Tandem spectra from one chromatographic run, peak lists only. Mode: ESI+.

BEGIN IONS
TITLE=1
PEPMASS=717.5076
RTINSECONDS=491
81.030 11
99.082 12
117.091 100
137.106 8
175.135 49
176.142 12
186.123 59
215.144 53
233.176 41
244.165 32
255.154 14
273.187 55
291.218 10
292.192 10
337.110 22
389.255 17
447.300 19
502.881 8
545.357 12
563.373 15
680.470 8
715.515 9
END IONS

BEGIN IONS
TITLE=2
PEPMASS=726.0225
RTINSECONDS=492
81.031 14
115.073 13
117.092 67
175.134 50
176.136 12
186.124 16
215.142 19
233.174 45
234.177 14
244.168 28
273.179 13
311.717 15
331.225 15
337.111 17
349.250 11
389.251 12
429.278 18
715.029 12
718.025 14
719.508 17
723.600 59
726.020 100
END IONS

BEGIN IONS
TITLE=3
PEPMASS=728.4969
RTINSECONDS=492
81.030 2
99.083 2
101.095 1
117.092 5
175.132 6
186.113 1
215.147 4
233.175 3
244.163 2
273.188 2
291.216 1
429.281 2
631.457 1
661.448 2
717.503 3
718.017 1
725.959 2
726.015 13
726.175 1
726.447 1
726.526 9
728.500 100
END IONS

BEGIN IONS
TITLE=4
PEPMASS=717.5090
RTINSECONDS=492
81.030 17
101.098 7
115.075 13
117.090 100
118.095 15
135.101 13
175.133 41
176.136 19
186.126 42
187.128 14
215.122 9
215.146 47
233.176 19
244.166 17
273.182 14
291.210 9
302.203 13
331.227 12
349.252 10
429.276 8
447.288 12
603.411 7
END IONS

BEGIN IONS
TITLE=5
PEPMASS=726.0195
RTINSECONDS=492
81.029 18
108.084 10
117.090 100
175.136 39
176.132 13
186.125 28
215.150 26
233.178 22
244.169 11
273.187 11
273.696 12
291.220 10
331.223 19
337.100 28
366.142 12
487.315 12
614.925 11
717.517 12
719.553 11
722.590 20
723.603 41
726.018 84
END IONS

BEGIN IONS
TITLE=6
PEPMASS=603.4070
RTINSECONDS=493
81.074 5
157.137 6
163.119 5
173.115 5
206.138 8
264.180 8
304.815 4
324.292 4
333.282 5
336.891 7
337.100 6
338.100 5
353.198 4
365.134 7
389.257 4
416.996 5
484.823 4
569.433 4
600.928 4
601.179 5
601.447 8
603.406 100
END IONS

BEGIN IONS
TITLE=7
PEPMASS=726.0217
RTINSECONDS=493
117.091 74
175.132 45
215.143 38
215.166 17
233.171 31
290.724 16
291.214 28
302.213 19
314.199 21
331.211 20
337.100 45
365.133 15
381.087 16
389.247 18
429.274 15
718.027 20
719.498 15
720.549 15
722.586 68
722.647 14
723.587 89
726.028 100
END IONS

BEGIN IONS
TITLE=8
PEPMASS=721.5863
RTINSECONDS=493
89.047 6
101.059 6
117.091 20
175.131 12
176.152 5
186.127 10
215.137 9
216.158 5
233.173 12
235.159 5
243.029 5
273.187 8
286.833 5
291.216 6
302.214 5
303.217 10
319.234 5
337.104 11
563.375 9
685.483 5
719.505 10
721.585 100
END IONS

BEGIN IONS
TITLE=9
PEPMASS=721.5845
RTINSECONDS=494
80.947 11
115.073 17
117.091 78
156.971 11
157.097 26
175.132 27
176.135 18
204.154 13
215.143 18
233.175 48
244.167 18
255.153 12
257.087 13
273.194 22
292.241 13
365.142 24
384.753 12
389.245 12
447.286 11
476.741 14
603.415 18
721.585 100
END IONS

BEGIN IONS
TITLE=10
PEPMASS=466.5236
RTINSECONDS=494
128.947 59
152.150 63
155.037 78
202.036 84
240.268 72
265.101 50
270.258 91
284.818 59
285.105 72
321.102 66
400.242 53
401.242 56
403.756 56
419.377 88
451.418 63
464.055 100
END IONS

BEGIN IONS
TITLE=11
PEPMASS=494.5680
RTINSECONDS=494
87.042 1
93.908 1
111.037 1
183.077 1
203.132 1
235.170 1
241.260 1
242.281 1
255.152 1
271.322 1
279.699 1
302.816 1
317.213 1
348.825 1
355.794 1
413.237 1
428.881 1
431.173 1
432.310 1
477.306 1
480.117 1
494.566 100
END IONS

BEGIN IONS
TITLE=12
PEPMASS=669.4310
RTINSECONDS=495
87.043 20
90.979 5
117.090 6
135.113 6
184.892 6
200.120 10
203.160 6
215.147 6
229.113 5
258.163 5
296.200 5
301.206 5
311.297 6
326.305 5
337.106 7
404.735 5
428.928 5
600.388 5
666.946 14
667.450 25
667.643 8
669.434 100
END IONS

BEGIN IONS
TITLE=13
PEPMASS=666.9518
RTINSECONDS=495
87.045 92
117.093 29
233.169 13
254.746 18
255.160 14
255.978 13
277.071 15
283.255 13
311.300 27
332.215 14
494.137 13
547.620 13
599.432 14
600.448 15
607.370 14
607.415 16
642.020 19
659.847 22
664.269 18
664.470 26
664.970 21
666.959 100
END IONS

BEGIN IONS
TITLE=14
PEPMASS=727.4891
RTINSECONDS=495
87.041 15
117.090 45
157.108 9
173.112 10
175.137 20
186.124 20
215.142 16
233.178 16
234.166 15
273.186 15
302.214 11
331.241 14
337.105 23
365.131 9
374.302 10
389.253 11
487.329 10
686.431 10
717.512 13
719.020 14
725.518 12
727.490 100
END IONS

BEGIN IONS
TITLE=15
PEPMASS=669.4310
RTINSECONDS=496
81.031 4
87.043 22
115.073 5
117.092 4
185.120 3
200.122 12
208.913 2
229.141 3
233.173 3
245.034 2
258.164 4
287.182 2
311.298 2
337.106 5
617.394 3
644.591 3
646.437 6
666.627 3
666.956 28
667.396 3
667.455 25
669.432 100
END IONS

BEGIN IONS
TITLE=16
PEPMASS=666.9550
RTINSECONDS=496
87.043 66
121.012 11
145.073 10
200.126 21
203.128 26
229.144 46
233.174 15
242.184 11
285.709 13
319.200 16
337.108 15
337.242 12
365.147 16
374.247 10
389.258 12
541.944 14
602.344 15
625.976 10
656.427 10
664.470 13
665.424 14
666.954 100
END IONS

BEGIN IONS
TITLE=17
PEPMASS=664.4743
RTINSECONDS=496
87.044 100
135.104 13
146.066 12
200.119 12
213.110 11
229.145 28
244.154 11
255.154 17
311.298 32
342.195 13
345.725 16
383.105 11
439.197 15
493.137 11
510.390 14
515.353 11
529.370 11
531.197 11
563.375 12
610.934 13
659.953 12
661.732 14
END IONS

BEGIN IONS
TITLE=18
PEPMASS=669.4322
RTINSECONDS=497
81.031 3
87.045 19
117.092 2
145.085 2
177.116 1
200.120 3
203.125 1
229.133 1
233.179 3
258.169 2
287.185 3
311.290 2
316.211 1
370.361 1
371.242 2
373.253 1
638.452 1
666.472 1
666.952 21
667.449 16
667.771 1
669.432 100
END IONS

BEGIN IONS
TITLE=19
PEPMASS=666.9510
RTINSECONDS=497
86.985 10
87.044 100
88.049 10
115.068 8
145.085 11
198.120 10
203.129 15
208.104 7
235.153 11
258.162 14
311.302 11
316.717 13
357.191 9
359.201 10
475.292 10
589.342 7
607.290 7
618.431 9
646.425 25
664.479 13
664.971 8
666.951 86
END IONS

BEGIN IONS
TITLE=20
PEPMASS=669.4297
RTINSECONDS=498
81.031 4
87.044 21
88.052 2
117.089 4
200.118 6
203.126 4
229.144 2
233.177 3
261.169 2
287.180 2
299.151 3
316.204 3
341.185 2
355.245 2
360.251 2
475.286 3
617.901 2
624.431 2
646.426 3
666.951 23
667.455 13
669.431 100
END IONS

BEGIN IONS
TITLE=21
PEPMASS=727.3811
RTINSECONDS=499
87.045 5
175.134 5
215.150 4
337.104 100
338.108 28
413.269 7
END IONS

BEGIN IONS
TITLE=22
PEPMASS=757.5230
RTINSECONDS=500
117.090 5
175.131 3
186.121 3
233.108 2
233.177 3
242.185 2
244.164 2
251.858 2
273.180 2
302.204 3
337.099 2
365.135 21
366.144 4
389.776 2
619.396 2
711.894 3
737.503 2
748.103 2
755.045 11
755.484 4
755.539 16
757.519 100
END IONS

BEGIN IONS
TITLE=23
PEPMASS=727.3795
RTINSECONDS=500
117.089 15
135.102 7
175.133 8
185.117 4
186.121 10
233.124 4
233.177 4
272.181 6
291.226 4
291.728 4
331.225 4
337.056 8
337.105 100
337.733 4
338.104 16
591.407 4
612.733 4
687.463 4
705.486 4
717.967 4
717.999 4
724.815 4
END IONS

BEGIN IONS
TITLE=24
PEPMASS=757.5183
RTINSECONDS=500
81.029 2
117.091 5
118.093 1
175.130 4
186.129 2
215.144 2
233.175 2
244.171 2
247.831 1
273.184 2
302.208 2
365.136 8
366.146 2
367.141 1
389.255 2
487.324 1
505.327 1
679.445 1
747.016 2
755.045 13
755.540 9
757.520 100
END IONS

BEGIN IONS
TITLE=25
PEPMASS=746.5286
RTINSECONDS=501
81.031 34
115.075 17
117.091 84
131.036 12
157.103 24
175.132 100
176.139 14
186.122 71
206.135 14
215.146 56
233.170 14
234.174 24
244.162 40
261.709 13
273.188 12
291.216 39
302.211 25
331.205 13
476.332 13
744.160 21
744.506 38
744.847 31
END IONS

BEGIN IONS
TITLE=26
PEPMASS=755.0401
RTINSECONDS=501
117.089 52
157.117 14
175.135 11
186.121 35
206.144 10
233.172 10
255.150 11
291.222 14
302.209 21
331.217 11
365.136 74
366.139 17
371.240 18
389.252 12
505.338 9
563.374 11
711.962 19
737.497 11
747.024 27
749.814 10
752.570 15
755.042 100
END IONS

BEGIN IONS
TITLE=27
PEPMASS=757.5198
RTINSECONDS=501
81.033 2
117.092 5
175.130 4
186.124 2
215.145 3
233.172 2
244.166 1
302.213 3
337.109 2
365.136 4
366.138 2
711.953 1
713.956 1
746.547 1
747.054 1
747.534 2
754.966 1
755.043 20
755.338 2
755.546 10
755.963 1
757.521 100
END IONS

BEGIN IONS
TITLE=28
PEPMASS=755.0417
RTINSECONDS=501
101.094 11
117.091 50
175.132 20
186.120 13
213.171 13
215.143 8
233.175 11
244.168 13
273.187 18
291.210 11
313.201 10
331.215 13
337.098 7
365.138 23
557.697 8
561.358 11
667.433 8
669.943 7
711.908 9
712.968 8
753.059 11
755.043 100
END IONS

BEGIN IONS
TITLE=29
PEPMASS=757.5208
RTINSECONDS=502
117.092 6
175.133 6
184.066 1
186.124 3
215.140 2
233.173 2
244.149 1
255.156 2
291.222 2
302.167 1
337.101 2
365.132 3
445.253 1
448.309 2
746.524 1
747.523 1
754.041 1
754.887 1
755.042 12
755.362 1
755.537 8
757.519 100
END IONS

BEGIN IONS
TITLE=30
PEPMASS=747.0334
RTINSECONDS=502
81.029 18
99.080 12
101.097 16
115.078 11
117.091 100
118.096 7
157.114 10
175.131 68
176.132 8
186.125 50
215.146 45
233.176 29
244.166 36
245.168 10
273.148 14
273.187 10
291.218 17
744.514 9
744.848 33
745.167 12
745.485 11
745.517 9
END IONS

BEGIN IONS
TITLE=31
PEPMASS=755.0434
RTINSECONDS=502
81.031 18
99.086 17
117.091 85
118.094 15
175.133 64
186.124 23
233.168 23
273.176 16
291.217 13
302.207 12
302.706 19
311.234 12
313.202 19
349.261 12
365.132 44
366.144 24
429.284 13
680.476 13
711.952 17
746.535 19
752.573 25
755.044 100
END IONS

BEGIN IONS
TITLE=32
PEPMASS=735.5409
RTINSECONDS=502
79.066 7
99.084 8
115.075 6
117.090 100
157.096 5
173.119 9
175.134 52
176.134 7
204.155 32
233.177 61
262.193 7
291.215 11
320.245 7
324.816 6
331.167 5
337.106 6
349.268 16
365.135 6
389.138 5
447.339 6
465.338 10
733.549 8
END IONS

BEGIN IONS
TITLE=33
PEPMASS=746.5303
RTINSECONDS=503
99.084 17
101.095 9
115.076 10
117.091 100
118.094 8
157.122 8
175.133 42
186.124 43
215.143 39
233.175 46
244.166 11
270.709 16
273.187 13
302.207 18
447.291 12
505.333 8
621.413 8
737.515 11
744.149 10
744.514 11
744.841 20
746.527 9
END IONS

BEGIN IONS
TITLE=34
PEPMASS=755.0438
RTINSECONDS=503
81.029 6
101.096 8
117.089 32
175.134 15
186.126 10
215.146 8
233.171 25
273.181 9
286.842 7
291.227 7
313.193 8
331.231 9
365.134 21
389.267 9
429.286 6
661.440 5
667.303 7
711.956 11
739.171 6
746.523 7
747.024 9
755.041 100
END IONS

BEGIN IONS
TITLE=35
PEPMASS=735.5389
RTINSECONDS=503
101.093 8
115.074 11
117.090 88
118.095 14
146.112 9
157.122 15
167.123 7
175.133 100
204.153 32
215.142 8
233.175 50
262.186 7
291.222 18
309.216 7
320.241 11
337.098 7
349.260 12
367.268 7
389.232 9
407.304 11
424.819 8
733.532 32
END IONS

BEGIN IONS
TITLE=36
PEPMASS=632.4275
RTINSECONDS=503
99.079 5
117.091 3
160.130 3
177.121 6
193.909 3
200.121 8
206.140 8
207.149 3
215.167 3
215.183 4
226.955 3
235.160 7
245.016 3
255.155 3
264.183 5
304.984 3
492.194 3
611.905 5
621.432 4
629.951 6
630.455 7
632.432 100
END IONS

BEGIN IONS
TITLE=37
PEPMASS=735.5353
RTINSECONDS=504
87.045 8
99.082 9
101.094 14
108.088 10
115.081 7
117.090 100
135.099 8
146.113 11
157.121 11
175.131 92
176.135 7
204.156 33
233.174 73
262.197 7
291.218 11
292.213 14
337.105 7
349.270 13
733.476 7
733.538 31
733.638 7
735.545 14
END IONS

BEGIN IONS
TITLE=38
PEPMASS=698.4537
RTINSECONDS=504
87.044 20
101.096 7
115.074 6
120.086 4
123.080 4
200.118 10
203.127 10
229.149 6
255.157 4
256.160 3
261.171 4
311.294 5
337.103 7
389.791 4
445.272 3
494.868 4
557.020 3
665.599 4
675.952 5
695.977 23
696.470 9
698.455 100
END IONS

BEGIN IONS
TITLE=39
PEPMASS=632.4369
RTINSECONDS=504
87.042 5
101.097 3
137.106 4
140.079 4
157.122 4
216.163 3
235.156 4
283.235 5
301.196 4
325.121 4
337.111 4
350.184 4
358.934 4
486.689 5
487.301 4
575.522 6
579.439 6
585.401 6
612.414 4
621.427 4
630.456 8
632.431 100
END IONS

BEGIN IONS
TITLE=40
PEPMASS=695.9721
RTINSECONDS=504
87.044 100
105.067 13
163.001 15
186.116 27
193.087 13
195.105 13
200.124 33
203.127 35
286.847 13
287.183 24
313.729 15
327.201 15
379.136 13
384.864 14
477.024 17
597.334 17
649.383 13
673.041 16
692.446 23
693.497 35
694.447 17
695.974 59
END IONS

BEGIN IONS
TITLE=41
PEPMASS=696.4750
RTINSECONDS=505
87.043 95
88.046 14
101.098 8
145.085 9
200.120 20
203.124 16
229.145 14
233.120 9
289.208 10
311.289 11
365.130 14
399.229 9
400.313 8
403.792 9
415.236 9
446.785 12
498.151 8
603.569 8
652.424 10
675.452 11
693.470 14
696.475 100
END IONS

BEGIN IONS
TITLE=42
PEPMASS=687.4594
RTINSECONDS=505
81.030 9
87.043 100
115.074 8
133.086 8
147.058 7
200.122 49
203.126 31
204.126 7
213.128 9
214.138 8
229.145 23
233.173 23
244.165 17
258.164 23
283.148 8
291.215 16
316.190 8
337.099 9
359.201 11
643.425 12
685.426 19
685.501 7
END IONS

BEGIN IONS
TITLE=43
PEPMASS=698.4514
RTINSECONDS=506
81.031 3
87.044 21
99.079 2
115.077 2
145.085 3
197.009 1
200.122 2
203.128 6
229.140 3
258.161 6
287.187 2
311.301 2
336.871 2
337.099 3
337.122 2
646.426 2
675.456 4
675.948 3
694.992 1
695.974 21
696.473 19
698.448 100
END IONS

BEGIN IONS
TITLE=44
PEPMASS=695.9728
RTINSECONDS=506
87.044 100
145.085 9
175.134 12
200.123 11
203.125 17
229.135 21
258.166 9
261.173 8
287.184 12
287.688 9
291.221 9
298.729 8
299.141 8
337.111 17
379.199 8
473.282 8
616.684 8
675.447 29
675.962 17
676.454 18
694.002 16
695.979 99
END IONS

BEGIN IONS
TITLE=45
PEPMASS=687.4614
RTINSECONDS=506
81.030 25
87.044 100
88.043 10
117.090 15
145.088 7
175.134 16
200.119 32
203.128 23
229.146 13
233.175 11
244.166 9
258.165 17
261.168 8
287.186 9
291.221 8
313.734 8
319.207 7
337.101 11
386.742 8
515.328 10
684.563 7
685.436 11
END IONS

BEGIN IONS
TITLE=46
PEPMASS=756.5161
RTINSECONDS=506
87.044 10
99.080 18
117.090 26
175.134 18
186.123 10
233.175 10
244.167 10
292.232 8
303.225 7
331.227 9
365.139 18
388.985 7
429.281 8
481.141 7
619.427 7
711.934 7
746.535 12
749.241 7
754.034 23
754.165 7
754.528 22
756.511 100
END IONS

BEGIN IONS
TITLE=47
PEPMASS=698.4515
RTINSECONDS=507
81.031 2
87.044 20
99.080 2
145.091 3
200.122 3
203.122 2
229.144 2
291.216 1
337.116 2
359.209 1
371.246 1
451.278 1
475.290 2
520.387 1
534.334 1
675.451 4
675.945 1
676.451 1
691.218 1
695.973 20
696.478 18
698.451 100
END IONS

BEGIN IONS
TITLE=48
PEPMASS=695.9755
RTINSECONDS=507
81.030 5
87.043 71
117.089 7
145.086 8
200.123 19
203.129 9
227.171 5
256.158 5
258.162 5
261.171 15
299.142 5
313.191 8
337.107 6
417.246 6
482.047 5
531.332 6
675.440 23
675.936 6
692.468 6
693.493 26
693.991 12
695.978 100
END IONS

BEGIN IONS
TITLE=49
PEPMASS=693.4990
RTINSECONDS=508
81.032 9
87.044 100
88.048 11
99.083 5
145.084 10
175.135 12
198.129 5
200.121 8
203.131 10
258.162 12
273.185 5
311.296 5
319.210 7
345.243 6
646.430 8
675.449 10
681.119 5
689.503 8
690.448 8
690.794 8
691.453 14
693.493 24
END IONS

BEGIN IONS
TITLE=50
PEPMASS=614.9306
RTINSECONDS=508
87.048 34
99.085 58
101.068 32
108.045 29
115.076 41
157.122 58
159.099 30
206.140 47
235.162 37
283.261 30
337.108 35
573.360 44
583.236 32
594.404 31
594.891 37
611.382 73
611.885 78
612.387 34
612.424 45
612.906 58
613.414 42
614.930 100
END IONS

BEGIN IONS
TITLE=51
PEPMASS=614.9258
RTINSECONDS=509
81.029 28
87.046 36
99.077 22
157.130 33
177.118 34
183.069 23
215.159 30
283.271 20
293.702 21
300.089 19
310.311 19
334.706 26
337.098 26
429.279 19
583.886 21
594.407 48
611.389 31
611.891 100
612.399 46
612.452 22
613.425 33
614.931 85
END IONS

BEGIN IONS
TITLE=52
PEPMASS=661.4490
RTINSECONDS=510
99.078 9
115.076 5
117.089 4
184.908 6
200.120 4
206.142 8
235.162 4
261.226 4
299.256 4
337.107 11
383.147 4
390.252 4
393.285 7
429.791 4
492.983 4
644.536 5
653.922 5
658.978 5
659.195 4
659.478 16
659.522 12
661.450 100
END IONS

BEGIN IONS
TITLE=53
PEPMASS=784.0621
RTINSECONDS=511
101.098 7
117.091 44
175.135 34
184.887 10
186.123 12
204.804 9
215.141 7
233.178 31
273.187 12
302.707 7
313.190 8
371.248 9
487.322 6
535.477 7
563.381 6
737.493 8
774.581 10
775.543 7
781.573 15
782.086 9
784.064 100
END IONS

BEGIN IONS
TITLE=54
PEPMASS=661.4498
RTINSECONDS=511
80.951 3
87.045 5
100.079 3
117.090 4
157.121 4
177.121 4
184.892 3
186.126 3
198.998 3
199.089 3
206.144 6
337.101 4
351.242 3
407.339 3
419.809 3
485.368 3
496.255 3
525.349 3
640.426 6
658.971 17
659.478 12
661.452 100
END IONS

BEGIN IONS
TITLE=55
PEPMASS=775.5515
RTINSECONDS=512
77.060 5
81.032 6
101.095 7
115.075 8
117.091 100
118.090 7
157.104 8
175.133 49
176.130 6
186.124 31
215.144 15
233.174 34
244.166 21
255.156 7
273.186 20
291.216 12
302.210 9
331.227 7
349.252 5
371.236 5
429.950 5
693.992 15
END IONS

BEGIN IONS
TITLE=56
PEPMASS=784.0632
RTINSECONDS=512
81.031 11
115.075 9
117.092 29
175.131 32
176.139 8
215.147 10
233.170 7
234.183 6
284.812 7
291.215 11
292.220 12
302.212 7
331.218 8
371.246 9
390.253 6
429.282 6
477.344 9
622.440 6
775.548 11
781.578 7
781.768 7
784.060 100
END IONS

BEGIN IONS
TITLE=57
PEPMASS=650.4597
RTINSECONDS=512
81.029 5
99.081 8
157.122 14
206.140 3
215.167 6
233.175 4
264.180 5
337.104 100
338.109 12
339.115 4
371.239 3
647.427 6
648.450 4
END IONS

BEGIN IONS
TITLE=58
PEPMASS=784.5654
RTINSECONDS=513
81.031 11
117.090 32
118.095 6
175.135 34
186.124 15
233.176 24
244.168 10
255.161 5
273.177 6
274.198 6
291.219 5
331.200 5
331.230 6
337.107 6
389.264 6
429.280 5
679.465 5
737.505 7
775.558 6
776.052 9
782.108 9
784.565 100
END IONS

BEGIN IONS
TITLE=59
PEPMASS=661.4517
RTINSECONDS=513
81.033 4
87.046 6
99.080 3
115.075 3
157.122 6
175.125 3
177.119 6
206.139 5
235.165 6
264.183 2
273.202 2
319.127 2
322.222 4
337.118 4
452.758 3
551.329 2
602.311 2
620.944 2
657.531 2
658.962 6
659.479 16
661.450 100
END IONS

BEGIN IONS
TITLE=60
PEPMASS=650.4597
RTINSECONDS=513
81.032 6
99.080 11
117.090 3
157.122 14
177.120 6
206.140 7
215.165 4
235.163 3
337.104 100
338.108 21
647.432 5
648.444 4
END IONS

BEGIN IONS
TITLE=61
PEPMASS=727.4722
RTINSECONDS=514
81.030 3
87.043 16
145.088 3
175.133 2
185.112 2
186.122 2
200.119 2
203.126 5
233.170 4
258.152 2
261.166 2
273.184 2
337.102 3
365.142 2
475.294 2
686.440 2
704.508 2
707.451 3
723.511 3
724.994 33
725.497 21
727.473 100
END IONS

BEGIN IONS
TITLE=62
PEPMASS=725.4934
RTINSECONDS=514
87.043 61
117.089 11
125.975 9
145.090 12
175.128 14
200.125 12
203.126 20
233.173 20
287.183 11
291.220 11
313.725 15
337.109 33
401.836 9
591.366 10
685.438 15
686.438 11
704.472 26
704.926 10
705.455 19
722.515 23
723.015 13
725.498 100
END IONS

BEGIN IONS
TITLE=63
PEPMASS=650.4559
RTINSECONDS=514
81.032 8
99.079 8
117.090 5
157.122 13
206.142 10
235.158 3
337.105 100
338.111 26
339.121 3
646.924 3
647.448 9
648.111 4
648.423 4
END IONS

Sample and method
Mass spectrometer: maXis
Run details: run type: blank
Study: Danone fermentation study
MassIVE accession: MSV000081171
